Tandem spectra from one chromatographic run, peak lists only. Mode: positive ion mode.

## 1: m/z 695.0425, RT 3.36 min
mz,intensity
156.010,47
158.006,11
271.033,100
272.037,17
273.028,20
273.884,6
274.019,7
293.014,23
294.015,9
387.062,8
421.989,7
422.324,8
422.933,7
425.041,8
520.917,9
560.256,6
579.008,21
580.001,9
581.002,8
584.062,7
597.018,27
597.207,6
598.013,17
599.010,9
601.034,8
618.990,7
636.983,6
637.987,7

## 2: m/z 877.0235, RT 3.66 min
mz,intensity
156.011,5
285.022,4
307.003,100
308.004,17
309.000,44
310.003,7
624.988,5

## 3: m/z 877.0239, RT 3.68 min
mz,intensity
285.020,5
287.018,5
304.978,6
307.003,100
308.004,10
308.998,19
309.994,13
310.985,4
314.948,4
325.012,8
328.979,5
517.072,4
558.995,4
564.044,4
566.847,4
597.940,4
604.931,5
612.006,5
689.929,5

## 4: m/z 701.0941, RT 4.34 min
mz,intensity
311.076,6
333.062,44
334.065,4
355.044,100
356.047,19
357.050,5
385.050,4

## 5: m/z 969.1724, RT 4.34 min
mz,intensity
311.078,15
312.086,5
314.712,6
333.063,15
334.065,6
355.044,23
356.051,6
367.042,5
387.050,5
513.079,5
514.566,5
543.158,4
606.502,6
610.120,5
646.601,6
658.106,7
659.099,100
660.104,28
661.100,15
661.215,5
662.090,9
663.089,4
671.982,5
680.973,8
687.111,5
695.208,5
700.065,6
826.031,6

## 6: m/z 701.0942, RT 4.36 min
mz,intensity
311.078,5
333.063,50
334.065,12
355.046,100
356.045,28
357.045,10

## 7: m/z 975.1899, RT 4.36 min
mz,intensity
333.062,19
334.071,6
335.061,4
352.732,4
353.057,5
355.045,100
356.047,42
357.035,5
661.092,5
665.124,5

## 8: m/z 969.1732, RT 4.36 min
mz,intensity
239.845,13
311.082,35
311.129,16
333.058,55
333.099,14
334.064,14
335.072,23
355.043,65
417.444,18
574.112,12
582.943,14
616.258,10
622.839,14
658.493,21
659.096,100
659.203,17
660.108,66
661.093,25
662.110,22
676.975,15
680.818,15
681.087,12
688.239,13
747.918,15
764.008,10
778.056,12
820.083,11
909.906,13

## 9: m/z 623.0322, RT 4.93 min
mz,intensity
142.952,19
149.009,14
169.016,13
188.008,14
208.995,16
222.948,14
265.951,18
266.928,13
270.970,14
274.931,14
290.921,16
316.938,15
393.964,31
398.856,20
411.975,21
413.970,31
415.974,18
475.997,28
477.988,15
478.994,15
540.006,100
540.853,22
541.020,27
558.013,58
602.018,18
618.071,14
621.203,18
623.031,96

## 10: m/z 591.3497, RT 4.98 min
mz,intensity
91.055,4
191.083,5
233.133,30
234.134,10
278.191,100
279.194,23
280.200,5

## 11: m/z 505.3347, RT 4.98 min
mz,intensity
151.039,16
171.010,10
196.951,15
213.113,10
219.053,8
225.111,6
228.127,10
233.141,9
255.958,7
264.941,10
270.921,10
278.192,11
299.910,8
310.898,15
315.192,10
318.916,11
329.009,13
339.215,10
339.977,5
370.811,6
384.953,5
420.406,9
503.311,8
505.336,100

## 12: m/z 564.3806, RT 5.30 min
mz,intensity
93.047,28
118.997,24
131.001,17
135.038,23
165.007,25
172.989,19
193.095,18
224.128,19
238.861,19
258.841,28
277.713,16
281.069,15
286.931,24
314.811,20
324.091,25
327.230,19
338.871,17
355.126,17
363.900,21
365.802,24
385.144,25
396.086,17
414.894,17
426.411,19
442.813,28
442.905,19
449.164,18
564.383,100

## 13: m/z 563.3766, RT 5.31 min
mz,intensity
123.040,9
131.003,12
169.020,9
178.951,10
198.864,6
211.031,11
272.927,11
280.999,6
312.895,8
313.012,7
319.857,9
333.974,8
334.964,9
336.008,9
344.065,11
354.848,6
374.156,8
399.865,8
402.042,9
413.033,10
416.121,6
417.148,5
433.128,8
454.818,7
454.997,7
517.027,8
525.286,9
563.375,100

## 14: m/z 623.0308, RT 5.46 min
mz,intensity
248.981,18
264.769,10
266.993,10
269.937,12
286.965,10
290.923,10
312.028,10
331.955,18
333.952,14
351.956,14
352.952,10
372.954,10
390.362,11
412.997,11
413.974,22
415.970,20
437.413,12
457.989,21
475.995,11
476.987,10
477.988,23
478.985,11
540.009,66
541.018,10
556.634,10
558.018,17
621.395,10
623.031,100

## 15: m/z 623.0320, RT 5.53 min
mz,intensity
123.009,11
191.868,10
204.979,10
248.978,22
290.929,11
322.103,100
323.106,13
331.956,12
353.968,11
392.002,13
393.971,14
413.976,18
415.975,25
418.965,10
457.981,23
475.994,12
477.990,32
491.065,10
495.997,12
496.485,11
540.006,83
541.009,18
541.046,10
558.015,26
617.933,10
621.416,17
621.456,10
623.033,43

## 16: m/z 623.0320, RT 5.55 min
mz,intensity
145.996,12
151.008,13
186.968,14
207.984,12
222.877,12
249.898,12
253.978,13
263.958,11
306.760,11
311.951,11
322.110,13
331.947,29
351.973,11
354.946,12
374.026,13
393.967,15
413.985,18
438.265,13
455.990,20
475.989,36
477.989,47
478.042,11
540.010,72
541.009,12
558.015,33
560.378,12
621.418,67
623.031,100

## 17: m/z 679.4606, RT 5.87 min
mz,intensity
118.092,13
153.062,13
159.061,5
240.961,10
252.049,10
288.925,8
293.170,7
295.230,5
326.910,8
336.123,9
337.124,5
463.872,8
476.184,10
487.279,6
509.861,4
510.979,8
529.161,9
551.002,5
567.132,5
568.999,4
570.745,6
577.021,9
619.045,7
648.999,9
664.475,7
679.459,100

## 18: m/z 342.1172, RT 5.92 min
mz,intensity
52.024,6
169.081,6
184.109,7
199.790,8
212.102,21
213.115,6
218.271,6
222.760,6
233.217,6
240.103,6
247.881,6
256.096,8
268.096,100
269.099,24
270.099,8
298.071,7
306.104,6
316.077,10
318.972,6
319.094,12
326.094,6
327.082,6
328.098,12
329.041,6
333.133,6
339.141,6
340.106,8
342.122,6

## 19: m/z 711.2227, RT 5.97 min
mz,intensity
231.015,5
263.035,5
314.145,8
316.087,5
334.814,5
336.125,29
337.124,8
338.129,5
342.842,5
354.073,5
396.070,6
398.091,95
399.097,16
400.294,6
402.082,10
415.217,6
416.102,100
416.192,5
416.405,6
417.105,22
418.108,10
420.133,7
439.147,5
575.504,5
583.125,7
622.229,5
623.032,6
700.643,6

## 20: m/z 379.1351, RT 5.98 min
mz,intensity
107.083,9
115.040,6
175.021,7
182.124,7
202.108,9
258.074,6
268.094,13
271.114,8
277.100,6
292.035,8
305.082,9
307.239,6
308.092,7
311.189,6
316.089,11
319.200,6
325.251,6
328.103,18
330.095,6
333.208,8
334.100,11
336.120,100
337.125,40
338.123,15
342.084,6
342.114,15
343.107,14
346.025,7

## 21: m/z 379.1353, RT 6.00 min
mz,intensity
186.862,10
202.961,9
212.002,8
212.889,8
241.890,9
248.927,9
250.936,9
269.098,9
277.094,10
294.100,11
303.058,14
305.086,11
308.089,10
314.092,8
319.097,12
320.099,9
323.308,9
328.103,15
336.122,100
336.238,10
337.123,44
338.132,9
340.101,11
342.122,27
354.118,11
360.076,10
361.224,10
377.239,12

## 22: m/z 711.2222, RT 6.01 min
mz,intensity
106.034,10
139.116,10
159.001,9
233.160,11
262.152,9
308.100,9
326.224,13
330.948,9
334.098,10
336.117,38
337.134,24
370.069,9
388.068,11
390.150,11
398.089,60
399.090,19
416.101,100
417.107,32
436.120,11
447.127,9
500.021,9
515.000,9
567.042,9
617.053,9
653.103,10
667.091,11
694.098,11
711.225,14

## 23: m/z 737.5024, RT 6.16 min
mz,intensity
115.032,14
115.963,13
167.105,15
178.935,11
184.073,15
191.002,13
254.165,10
255.088,17
256.824,11
291.146,10
349.250,10
353.135,10
365.270,12
383.146,9
418.871,8
453.171,9
482.735,17
502.803,12
549.496,9
553.047,10
597.508,9
600.520,13
639.006,10
644.016,32
662.990,9
698.475,11
721.000,10
737.502,100

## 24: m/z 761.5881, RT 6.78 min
mz,intensity
140.067,7
156.987,10
168.880,8
184.073,100
185.073,8
250.861,8
280.839,8
312.779,7
337.201,10
360.993,8
381.979,9
416.973,8
437.067,8
449.151,7
464.000,10
501.061,8
505.329,7
534.189,12
543.144,13
556.850,9
575.495,9
578.990,9
596.984,8
618.545,9
661.599,7
758.564,10
759.543,7
761.590,14

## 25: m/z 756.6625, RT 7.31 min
mz,intensity
136.064,12
184.073,100
184.112,9
185.068,10
229.116,10
230.128,8
244.084,13
286.140,9
301.137,10
321.039,11
367.260,9
376.124,11
418.985,8
449.029,8
483.701,9
490.659,8
496.427,8
521.453,9
523.464,8
548.620,11
587.237,11
615.494,11
617.507,20
618.481,9
618.516,9
657.581,11
711.519,7
725.635,11

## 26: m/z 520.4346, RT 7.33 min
mz,intensity
98.880,10
149.021,8
150.030,8
159.036,12
181.023,8
184.133,9
228.758,11
240.089,7
242.283,100
243.285,16
244.288,6
245.176,7
246.975,7
278.187,5
301.141,14
323.176,10
323.229,6
334.963,5
342.982,9
370.654,7
387.231,7
391.215,10
429.178,7
434.180,7
459.358,6
464.999,5
476.206,6
517.330,5

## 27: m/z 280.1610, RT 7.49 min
mz,intensity
113.964,6
115.054,9
121.026,4
125.059,10
149.023,100
149.055,9
150.030,12
155.065,7
155.095,10
178.074,9
195.111,8
201.042,13
204.094,8
205.096,10
218.113,9
264.103,4

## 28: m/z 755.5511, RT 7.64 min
mz,intensity
135.031,9
157.114,10
164.003,10
184.073,100
185.074,10
200.099,9
200.189,10
204.089,8
224.887,8
232.080,12
241.078,8
252.264,9
253.041,8
291.183,9
302.170,10
326.213,8
331.273,9
359.134,8
400.219,9
400.859,8
426.173,8
481.159,8
486.967,9
490.158,8
492.974,8
505.311,12
563.252,12
637.033,9

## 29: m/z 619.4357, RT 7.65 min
mz,intensity
133.084,19
140.062,22
180.967,18
189.012,22
202.978,21
289.950,30
292.923,19
311.000,18
311.956,20
331.955,20
333.745,21
351.956,40
352.964,19
367.755,17
385.917,23
393.959,36
455.991,25
477.985,31
477.995,26
479.365,19
513.809,18
540.005,58
540.096,22
544.196,26
558.021,35
560.002,17
567.279,27
619.443,100

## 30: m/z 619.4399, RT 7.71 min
mz,intensity
115.089,27
164.936,35
168.140,37
182.086,30
184.071,33
185.073,25
188.003,30
229.920,27
243.951,33
250.971,27
274.934,31
288.996,28
290.922,26
293.000,31
311.007,32
352.941,26
354.972,29
393.964,51
415.969,36
436.046,27
457.985,25
475.993,58
476.267,33
477.983,43
497.127,28
540.008,86
558.019,40
619.435,100

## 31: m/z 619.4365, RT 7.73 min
mz,intensity
143.092,25
164.925,22
184.066,22
187.948,22
227.986,25
248.912,26
263.951,24
274.934,36
279.163,22
288.935,22
291.939,34
292.922,40
311.003,43
312.786,24
319.218,31
331.958,26
351.960,22
357.144,26
366.726,38
370.348,23
393.965,32
413.980,35
415.971,35
455.987,40
477.990,44
540.007,100
558.015,45
619.435,95

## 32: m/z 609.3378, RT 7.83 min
mz,intensity
107.965,11
135.117,9
164.930,7
177.139,8
184.072,10
185.081,13
209.101,9
268.092,10
311.255,8
314.050,8
315.178,8
324.252,11
355.283,11
356.810,11
368.171,10
369.167,10
379.125,11
426.395,8
437.229,8
477.035,12
494.440,8
515.185,7
551.221,8
567.213,7
588.929,10
606.394,7
607.315,8
609.342,100

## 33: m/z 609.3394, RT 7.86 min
mz,intensity
175.084,8
184.078,7
219.132,8
223.058,7
231.134,10
254.863,9
261.137,10
301.210,5
311.252,10
319.069,5
320.868,5
323.158,5
329.150,8
337.113,6
350.258,7
369.045,11
373.238,10
398.908,6
467.063,6
467.389,6
533.919,8
586.409,11
590.532,4
594.582,4
603.710,5
607.314,10
607.521,7
609.344,100

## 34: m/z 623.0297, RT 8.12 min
mz,intensity
109.100,36
115.089,40
123.113,18
144.014,21
182.997,19
184.078,24
264.267,26
274.934,20
287.947,36
289.944,20
351.292,22
393.978,39
416.957,37
454.420,20
455.987,23
467.110,22
477.984,28
487.108,21
495.293,23
512.211,20
513.039,25
519.099,23
540.001,83
541.009,26
558.011,45
559.320,24
620.438,19
623.033,100

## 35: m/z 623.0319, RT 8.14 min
mz,intensity
115.089,23
151.074,24
164.961,22
167.015,20
233.005,19
257.121,24
264.272,20
287.956,20
305.962,21
316.959,27
329.956,29
331.953,22
335.211,21
351.960,34
353.957,24
390.272,22
393.992,22
456.977,19
477.988,42
478.964,22
540.008,100
541.006,35
558.014,31
560.011,21
592.819,26
602.042,21
603.549,19
623.034,72

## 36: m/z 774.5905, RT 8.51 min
mz,intensity
61.013,7
97.100,8
104.105,7
109.098,7
124.997,9
163.827,9
184.073,100
185.054,8
185.093,11
186.075,7
186.105,8
187.080,7
203.032,7
209.092,8
228.079,10
264.270,15
329.918,7
336.132,7
342.316,8
448.764,8
502.487,7
509.327,8
592.569,12
593.550,7
633.598,7
661.633,7
675.628,9
676.598,7

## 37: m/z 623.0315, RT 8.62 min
mz,intensity
109.100,41
115.085,62
117.090,48
123.995,36
177.092,37
184.074,38
226.174,41
227.899,35
264.272,57
282.279,40
290.004,37
349.967,51
351.298,57
352.277,45
353.285,40
377.965,35
393.966,54
411.984,36
413.971,48
416.008,42
456.000,88
456.983,40
475.989,65
478.974,46
520.033,43
540.005,69
582.823,46
623.028,100

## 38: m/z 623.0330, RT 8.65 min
mz,intensity
113.070,24
115.085,29
116.104,23
119.103,23
159.078,27
185.921,20
222.755,24
232.919,21
264.269,30
269.937,20
331.956,30
341.301,23
347.958,29
349.971,59
351.306,35
369.312,37
387.313,21
393.966,35
437.200,23
455.993,27
477.986,62
540.006,100
540.098,28
540.991,22
558.011,31
559.038,21
621.401,23
623.033,79

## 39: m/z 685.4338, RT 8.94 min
mz,intensity
97.105,11
135.112,11
156.947,12
175.129,12
184.074,26
184.892,14
186.075,8
280.263,11
291.203,12
307.152,11
357.230,9
405.265,9
444.919,11
447.131,13
478.538,10
548.476,16
550.489,14
552.329,11
553.319,8
559.146,12
610.356,14
622.026,13
630.537,9
667.563,10
668.951,11
673.529,10
683.403,10
685.440,100

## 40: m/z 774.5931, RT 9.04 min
mz,intensity
86.105,9
124.999,11
153.121,11
177.129,9
184.074,100
185.078,9
190.974,10
194.998,12
247.247,10
265.177,9
265.267,11
271.189,10
282.276,11
338.337,11
341.404,9
377.262,10
512.283,9
551.324,9
593.579,9
604.528,18
633.577,16
635.538,9
635.591,9
673.596,10
693.993,9
770.561,10
771.582,15
772.598,9

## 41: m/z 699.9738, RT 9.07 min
mz,intensity
73.033,6
143.954,5
151.149,6
173.028,6
175.130,5
184.073,100
185.077,5
186.118,6
244.171,5
311.255,5
311.298,4
313.268,8
487.327,4
560.279,5
560.496,4
563.503,25
563.597,5
605.550,15
606.574,4
621.401,5
635.188,5
646.429,4
664.265,4
679.568,4
686.582,4
698.462,5

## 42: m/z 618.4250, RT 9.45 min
mz,intensity
87.043,70
101.099,64
117.092,81
130.161,77
222.141,73
227.018,57
251.188,82
262.252,57
264.265,86
297.026,74
313.268,66
318.962,88
408.232,77
408.300,66
446.884,64
487.266,62
496.298,58
522.420,57
562.493,55
574.842,59
575.518,61
576.077,61
581.437,64
595.600,68
600.427,61
600.613,84
604.609,100
615.567,85

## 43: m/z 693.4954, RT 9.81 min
mz,intensity
83.087,16
87.046,29
115.079,22
117.094,15
175.150,16
200.123,32
203.127,77
215.149,18
229.137,14
238.152,19
258.164,14
261.166,27
287.181,13
287.686,16
291.220,34
319.213,20
357.147,16
453.310,15
515.320,13
533.315,18
538.609,13
549.480,21
551.500,100
551.576,15
552.503,31
553.511,16
689.585,13
691.452,14

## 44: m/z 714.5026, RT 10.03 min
mz,intensity
87.043,34
101.099,21
117.093,15
155.015,11
184.071,49
189.127,12
200.124,25
203.128,33
209.170,13
229.147,13
233.173,12
255.153,11
261.171,12
305.166,11
308.295,11
339.287,16
342.772,11
346.321,12
351.005,12
355.279,11
407.294,11
439.389,11
575.504,46
575.563,12
576.506,16
577.515,100
578.524,15
626.396,11

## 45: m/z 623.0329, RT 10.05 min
mz,intensity
79.991,20
111.944,16
115.008,17
115.085,25
139.153,18
162.048,13
168.000,25
204.979,15
208.883,14
208.960,13
232.981,19
264.269,100
265.275,18
280.263,14
310.012,13
331.954,19
336.956,14
352.938,15
370.949,14
393.969,16
395.975,14
475.993,25
477.999,19
540.006,49
558.015,18
619.821,15
620.356,19
623.031,82

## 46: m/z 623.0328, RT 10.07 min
mz,intensity
98.060,17
115.083,13
124.092,15
125.039,13
133.084,14
184.962,14
264.270,100
264.304,14
265.270,27
266.217,16
282.278,25
287.947,14
289.937,39
332.943,13
333.956,16
351.302,18
393.969,25
413.988,19
415.964,21
477.004,14
477.984,25
521.040,14
540.006,55
558.013,41
559.016,14
620.846,14
621.223,16
623.031,55

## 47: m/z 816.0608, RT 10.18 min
mz,intensity
117.092,29
121.101,14
157.094,17
175.133,24
184.076,56
185.073,22
186.124,49
206.139,15
215.147,18
225.148,22
233.175,22
244.171,30
264.148,14
331.231,18
446.295,14
506.343,18
616.600,49
634.615,99
635.612,35
636.632,24
698.540,17
753.571,17
796.660,100
797.666,60
798.710,16
799.688,19
814.554,22
816.066,26

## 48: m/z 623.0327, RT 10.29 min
mz,intensity
93.085,14
97.070,14
115.091,26
168.013,13
168.976,15
216.922,15
264.267,100
265.275,20
269.947,26
282.282,14
283.278,21
309.949,20
310.306,21
354.946,17
358.151,17
369.314,15
384.774,16
393.970,17
414.044,14
455.986,16
475.994,19
477.013,17
540.004,34
540.085,23
540.996,16
619.388,16
620.363,18
623.029,40

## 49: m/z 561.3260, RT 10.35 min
mz,intensity
82.063,7
97.098,8
112.121,7
121.103,7
123.115,7
135.004,8
147.137,7
166.091,7
178.805,10
184.892,9
203.179,7
262.252,8
264.270,8
280.256,11
281.295,16
282.278,100
299.307,18
304.236,8
308.289,7
309.325,26
310.309,68
311.213,8
327.339,26
431.260,7
515.314,10
559.383,14
559.513,28
561.326,32

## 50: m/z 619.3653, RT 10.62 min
mz,intensity
72.012,16
84.047,20
90.976,21
115.072,18
186.963,16
213.107,17
250.250,19
253.272,26
263.948,18
264.269,71
268.936,19
274.987,19
285.113,17
339.157,19
365.422,18
380.305,19
393.974,17
435.983,17
456.000,23
473.257,19
476.979,17
484.234,18
540.007,45
540.997,33
558.026,16
617.565,19
617.599,17
619.367,100

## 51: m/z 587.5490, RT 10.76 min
mz,intensity
117.958,8
135.115,8
137.104,11
148.103,15
175.134,14
177.113,11
223.108,10
250.250,11
303.813,8
309.239,9
331.215,12
357.362,9
365.129,10
374.983,9
380.248,8
391.195,10
419.022,16
420.150,11
429.306,9
459.336,8
473.144,9
473.222,14
475.074,13
539.218,11
583.553,12
584.606,13
585.496,12
587.548,100

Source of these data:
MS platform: maXis
Preparation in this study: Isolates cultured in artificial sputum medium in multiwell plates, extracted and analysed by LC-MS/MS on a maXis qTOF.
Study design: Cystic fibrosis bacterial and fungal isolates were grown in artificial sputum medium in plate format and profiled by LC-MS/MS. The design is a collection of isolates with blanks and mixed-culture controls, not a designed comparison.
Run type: pooled QC
Dataset: CF Strains ASM Media
MassIVE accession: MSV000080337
